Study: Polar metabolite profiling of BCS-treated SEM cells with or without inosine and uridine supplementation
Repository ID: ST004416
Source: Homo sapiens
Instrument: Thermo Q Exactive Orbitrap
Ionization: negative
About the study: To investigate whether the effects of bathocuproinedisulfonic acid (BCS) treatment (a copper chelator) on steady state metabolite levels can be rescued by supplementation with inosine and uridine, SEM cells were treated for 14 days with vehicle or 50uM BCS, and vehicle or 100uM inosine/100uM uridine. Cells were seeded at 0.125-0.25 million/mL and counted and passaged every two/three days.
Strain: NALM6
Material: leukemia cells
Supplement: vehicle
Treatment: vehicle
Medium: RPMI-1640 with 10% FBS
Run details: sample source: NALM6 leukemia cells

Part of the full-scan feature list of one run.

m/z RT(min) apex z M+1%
208.987 11.44 6.1e4 - -
290.968 11.46 4.6e5 - -
252.960 11.46 2.9e5 - -
190.950 11.46 1.7e5 - -
537.053 11.46 1.5e5 - -
191.093 11.46 1.4e5 - -
213.990 11.46 1.2e5 - -
246.940 11.46 9.2e4 - -
269.950 11.46 9.1e4 - -
94.993 11.46 8.6e4 - -
310.969 11.46 8.5e4 - -
213.002 11.46 8.0e4 - -
323.029 11.46 7.7e4 - -
416.028 11.46 7.0e4 - -
461.074 11.46 6.4e4 - -
191.037 11.46 6.3e4 - -
213.977 11.46 6.1e4 - -
139.016 11.46 6.0e4 - -
375.038 11.48 9.5e5 1 14
408.031 11.48 6.0e5 - -
304.996 11.48 4.2e5 - -
258.985 11.48 3.0e5 - -
244.046 11.48 2.5e5 - -
392.903 11.48 2.5e5 - -
374.041 11.48 2.5e5 - -
126.990 11.48 1.7e5 - -
259.977 11.48 1.6e5 - -
415.956 11.48 1.3e5 - -
191.009 11.48 1.3e5 - -
394.992 11.48 1.3e5 - -
351.057 11.48 1.2e5 - -
347.043 11.48 1.2e5 - -
406.044 11.48 1.2e5 - -
216.020 11.48 1.1e5 - -
291.008 11.48 8.9e4 - -
211.002 11.48 8.6e4 - -
565.050 11.48 8.5e4 - -
585.076 11.48 7.1e4 - -
395.083 11.48 6.6e4 - -
85.029 11.50 9.3e5 - -
